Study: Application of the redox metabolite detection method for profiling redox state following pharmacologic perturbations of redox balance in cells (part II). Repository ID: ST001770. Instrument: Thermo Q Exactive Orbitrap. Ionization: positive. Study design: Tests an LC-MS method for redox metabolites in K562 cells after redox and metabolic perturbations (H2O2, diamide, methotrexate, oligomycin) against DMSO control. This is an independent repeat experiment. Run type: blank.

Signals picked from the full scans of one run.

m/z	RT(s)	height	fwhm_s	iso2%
399.250	866	5.0e4	88	-
224.164	870	5.0e4	482	-
139.018	874	6.3e4	11	-
103.956	877	5.6e4	22	-
354.910	877	4.9e4	20	-
299.949	879	6.1e4	285	-
362.898	881	5.6e4	263	-
327.078	890	5.0e4	272	-
135.102	892	4.2e5	318	-
212.105	892	6.3e4	13	-
384.403	894	4.9e4	37	-
113.060	894	4.5e4	136	-
125.107	896	1.1e5	267	-
212.085	896	6.3e4	50	-
377.926	899	6.9e4	298	-
273.960	901	9.1e4	477	-
362.898	901	5.6e4	59	-
291.640	901	4.8e4	18	-
337.933	903	5.6e4	114	-
257.967	905	8.6e4	296	-
278.202	910	6.2e4	495	-
90.091	910	5.0e4	107	-
125.096	912	5.7e4	83	-
171.100	912	4.7e4	53	-
259.956	914	6.4e4	278	-
127.075	914	4.9e4	136	-
398.874	914	4.5e4	28	-
181.979	916	8.6e4	256	-
280.983	916	5.7e4	423	-
198.124	918	5.4e4	346	-
126.103	920	5.0e4	85	-
198.962	923	5.4e4	241	-
212.105	923	4.9e4	11	-
139.017	927	5.7e4	9	-
98.984	929	1.2e5	55	-
274.994	942	6.1e4	302	-
139.018	945	6.3e4	9	-
179.990	947	1.2e5	329	-
212.105	951	5.2e4	15	-
198.128	951	4.7e4	24	-
